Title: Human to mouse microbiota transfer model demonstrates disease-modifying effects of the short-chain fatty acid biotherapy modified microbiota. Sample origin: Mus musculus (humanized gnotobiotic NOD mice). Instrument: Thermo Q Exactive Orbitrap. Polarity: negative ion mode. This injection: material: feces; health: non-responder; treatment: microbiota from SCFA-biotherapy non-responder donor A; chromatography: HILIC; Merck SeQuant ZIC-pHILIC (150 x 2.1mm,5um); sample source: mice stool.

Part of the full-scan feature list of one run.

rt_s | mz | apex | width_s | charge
899 | 259.1182 | 3.7e5 | 15 | -
899 | 132.0380 | 3.5e5 | 18 | -
900 | 271.1412 | 2.4e6 | 30 | 1
900 | 287.1244 | 4.8e5 | 20 | -
900 | 430.2296 | 4.3e5 | 33 | -
900 | 462.1704 | 3.8e5 | 17 | -
900 | 188.0451 | 3.5e5 | 23 | -
900 | 119.5219 | 3.4e5 | 16 | -
901 | 219.0509 | 1.2e6 | 30 | -
901 | 286.0596 | 8.7e5 | 58 | -
901 | 290.0455 | 7.8e5 | 26 | -
901 | 430.1933 | 6.7e5 | 18 | -
901 | 94.0297 | 5.1e5 | 21 | -
901 | 242.1508 | 4.8e5 | 10 | -
901 | 187.0362 | 3.6e5 | 15 | -
903 | 266.0884 | 2.2e6 | 16 | 1
903 | 142.0508 | 1.7e6 | 21 | -
903 | 262.0930 | 1.1e6 | 20 | -
903 | 152.0724 | 9.5e5 | 14 | -
903 | 240.0764 | 6.2e5 | 15 | -
903 | 127.0512 | 5.7e5 | 15 | -
903 | 167.0436 | 5.0e5 | 14 | -
903 | 521.1726 | 3.6e5 | 24 | -
903 | 269.1140 | 3.5e5 | 18 | -
904 | 94.9805 | 2.7e6 | 11 | -
904 | 187.0440 | 2.4e6 | 19 | -
904 | 175.0247 | 1.4e6 | 20 | 1
904 | 317.1478 | 4.7e5 | 14 | -
905 | 119.0348 | 1.6e6 | 49 | -
905 | 191.0560 | 1.4e6 | 47 | -
905 | 196.0613 | 1.3e6 | 20 | -
905 | 162.0407 | 6.2e5 | 13 | -
905 | 240.0715 | 5.7e5 | 11 | -
905 | 277.1044 | 5.3e5 | 18 | -
905 | 144.0777 | 4.6e5 | 13 | -
905 | 464.2139 | 4.3e5 | 15 | -
905 | 313.1142 | 3.7e5 | 26 | -
906 | 89.0242 | 2.4e6 | 40 | -
906 | 113.0243 | 2.4e6 | 51 | 1
906 | 101.0243 | 1.9e6 | 51 | -
906 | 229.0352 | 1.9e6 | 20 | -
906 | 359.1192 | 6.7e5 | 12 | -
906 | 313.1520 | 4.6e5 | 22 | -
906 | 270.1570 | 4.3e5 | 24 | -
906 | 240.0903 | 4.1e5 | 9 | -
906 | 406.1179 | 3.6e5 | 14 | -
906 | 143.0349 | 1.4e6 | 52 | -
906 | 274.0555 | 7.8e5 | 16 | -
906 | 240.0186 | 3.8e5 | 21 | -
907 | 378.1035 | 6.7e5 | 15 | -
907 | 141.0167 | 5.7e5 | 26 | -
908 | 260.1249 | 1.6e6 | 14 | -
908 | 241.0939 | 9.4e5 | 16 | -
908 | 357.1417 | 5.0e5 | 24 | -
908 | 269.0881 | 4.2e5 | 23 | -
908 | 87.0085 | 4.1e5 | 26 | -
908 | 291.1197 | 3.8e5 | 26 | -
909 | 89.0242 | 2.4e6 | 4 | -
909 | 236.0774 | 1.6e6 | 24 | -
909 | 332.1460 | 1.0e6 | 28 | -
909 | 318.1687 | 4.9e5 | 15 | -
909 | 209.0123 | 3.6e5 | 15 | -
910 | 245.0666 | 1.4e6 | 26 | -
910 | 373.1610 | 5.9e5 | 15 | -
910 | 235.0822 | 4.3e5 | 31 | -
910 | 480.1816 | 3.9e5 | 46 | -
911 | 340.1112 | 2.1e6 | 16 | -
911 | 314.0870 | 5.5e5 | 18 | -
911 | 297.0613 | 4.0e5 | 18 | -
912 | 211.0012 | 2.2e6 | 20 | -
912 | 89.0243 | 1.6e6 | 12 | -
912 | 247.0934 | 1.3e6 | 26 | -
912 | 451.1670 | 1.3e6 | 14 | 1
912 | 637.2690 | 9.7e5 | 13 | 1
912 | 375.1715 | 4.3e5 | 16 | -
912 | 303.1676 | 3.4e5 | 39 | -
913 | 310.0686 | 1.4e6 | 15 | -
913 | 247.0464 | 7.9e5 | 29 | -
913 | 265.0564 | 6.8e5 | 23 | -
913 | 300.1392 | 6.4e5 | 20 | -
914 | 137.0405 | 2.5e6 | 15 | -
914 | 239.0669 | 8.0e5 | 18 | -
914 | 356.0835 | 7.5e5 | 16 | -
914 | 188.0563 | 6.6e5 | 18 | -
914 | 416.1869 | 4.7e5 | 16 | -
914 | 312.0938 | 3.6e5 | 16 | -
915 | 491.2660 | 8.3e5 | 71 | -
915 | 185.0454 | 5.4e5 | 23 | -
915 | 355.1251 | 4.4e5 | 26 | -
915 | 190.0508 | 4.0e5 | 28 | -
915 | 331.1262 | 3.7e5 | 23 | -
915 | 245.0297 | 3.4e5 | 26 | -
916 | 171.0298 | 3.1e6 | 17 | 1
916 | 374.1680 | 2.8e6 | 15 | -
916 | 154.0120 | 2.3e6 | 15 | -
916 | 171.0063 | 1.5e6 | 15 | 1
916 | 189.0404 | 9.6e5 | 22 | -
916 | 413.1079 | 7.6e5 | 21 | -
916 | 243.0178 | 5.8e5 | 67 | -
916 | 266.0769 | 5.8e5 | 15 | -
916 | 187.9876 | 5.2e5 | 15 | -
916 | 114.0195 | 5.1e5 | 17 | -
916 | 423.0596 | 4.5e5 | 24 | -
916 | 473.1502 | 4.1e5 | 18 | -
916 | 221.0302 | 3.5e5 | 16 | -
917 | 115.0035 | 1.3e6 | 17 | -
917 | 282.0644 | 6.0e5 | 15 | -
917 | 157.0142 | 4.1e5 | 17 | -
917 | 287.0512 | 3.6e5 | 8 | -
917 | 159.0298 | 2.6e6 | 19 | 1
917 | 345.1782 | 1.0e6 | 12 | -
917 | 318.0819 | 4.8e5 | 24 | -
917 | 306.0826 | 4.2e5 | 17 | -
917 | 311.1245 | 3.9e5 | 13 | -
917 | 334.0754 | 3.4e5 | 23 | -
918 | 401.1197 | 6.1e5 | 23 | -
918 | 284.0444 | 5.5e5 | 15 | -
919 | 246.0440 | 3.2e6 | 19 | -
919 | 305.1353 | 3.1e6 | 18 | 1
919 | 94.9805 | 2.6e6 | 7 | -
919 | 169.9860 | 1.1e6 | 14 | -
919 | 229.0464 | 6.8e5 | 15 | -
919 | 115.0399 | 6.4e5 | 25 | -
919 | 286.0925 | 5.8e5 | 36 | -
919 | 253.0930 | 5.7e5 | 20 | -
919 | 289.0925 | 5.6e5 | 21 | -
919 | 329.1103 | 5.6e5 | 13 | -
919 | 219.0162 | 3.9e5 | 12 | -
919 | 327.1560 | 3.4e5 | 18 | -
920 | 213.0404 | 1.1e6 | 56 | -
920 | 334.0334 | 8.8e5 | 15 | -
920 | 275.0767 | 8.1e5 | 18 | -
920 | 281.0336 | 4.8e5 | 20 | -
920 | 255.0729 | 4.3e5 | 10 | -
921 | 230.0303 | 1.8e6 | 14 | 1
921 | 90.9712 | 1.2e6 | 98 | -
921 | 479.1990 | 6.1e5 | 49 | -
921 | 432.1990 | 5.6e5 | 20 | -
921 | 185.0566 | 4.6e5 | 22 | -
921 | 169.0505 | 4.1e5 | 28 | -
921 | 384.1887 | 3.7e5 | 10 | -
921 | 474.1464 | 3.7e5 | 18 | -
922 | 195.0297 | 5.4e5 | 26 | -
922 | 260.0495 | 4.3e5 | 20 | -
923 | 160.0614 | 1.5e6 | 17 | -
923 | 323.0279 | 1.4e6 | 16 | 1
923 | 331.1625 | 7.7e5 | 16 | 1
923 | 232.0825 | 6.0e5 | 18 | -
923 | 187.0247 | 4.9e5 | 33 | -
923 | 408.0957 | 4.5e5 | 20 | -
923 | 425.1673 | 4.0e5 | 30 | -
923 | 279.0176 | 3.6e5 | 23 | -
924 | 224.0233 | 1.4e6 | 16 | -
924 | 293.0996 | 9.3e5 | 16 | -
924 | 430.1579 | 6.5e5 | 16 | -
925 | 102.0559 | 2.5e6 | 15 | 1
925 | 445.1930 | 6.4e5 | 26 | -
925 | 273.1579 | 6.3e5 | 13 | -
925 | 202.0355 | 5.9e5 | 18 | -
925 | 137.0536 | 5.7e5 | 12 | -
925 | 131.0461 | 4.4e5 | 16 | -
926 | 451.1935 | 4.8e5 | 46 | -
926 | 126.0195 | 3.4e5 | 16 | -
927 | 90.9712 | 1.3e6 | 6 | -
927 | 274.1517 | 8.6e5 | 16 | -
927 | 369.1293 | 4.8e5 | 17 | -
927 | 182.0458 | 2.1e6 | 17 | 1
927 | 166.0144 | 1.8e6 | 17 | -
927 | 122.0247 | 6.7e5 | 11 | -
927 | 285.1205 | 5.3e5 | 15 | -
927 | 387.0915 | 4.5e5 | 16 | -
928 | 405.0717 | 4.3e5 | 15 | -
929 | 124.0073 | 3.1e6 | 17 | -
929 | 361.1132 | 4.9e5 | 15 | -
930 | 244.0457 | 2.8e6 | 16 | 1
930 | 274.1045 | 2.8e6 | 26 | -
930 | 199.0247 | 1.8e6 | 23 | -
930 | 206.9967 | 1.5e6 | 19 | -
930 | 319.0964 | 8.0e5 | 15 | -
930 | 356.0993 | 6.6e5 | 15 | -
930 | 320.1175 | 3.8e5 | 13 | -
931 | 246.1458 | 1.7e6 | 15 | -
931 | 252.0545 | 1.3e6 | 18 | -
931 | 258.0385 | 8.2e5 | 15 | -
931 | 146.0822 | 4.1e5 | 15 | -
932 | 402.1033 | 1.2e6 | 21 | -
932 | 289.1405 | 1.1e6 | 32 | -
932 | 250.0932 | 4.9e5 | 42 | -
933 | 319.1145 | 2.7e6 | 15 | -
933 | 337.0944 | 6.3e5 | 22 | -
933 | 330.1786 | 4.4e5 | 22 | -
934 | 275.1247 | 2.5e6 | 15 | 1
934 | 281.1254 | 8.2e5 | 13 | -
934 | 375.1525 | 4.3e5 | 16 | -
935 | 272.0773 | 1.2e6 | 25 | -
935 | 237.0074 | 6.2e5 | 15 | -
935 | 459.1724 | 4.6e5 | 28 | -
935 | 351.0386 | 3.7e5 | 36 | -
936 | 336.0934 | 2.0e6 | 18 | -
936 | 193.0352 | 8.5e5 | 19 | -
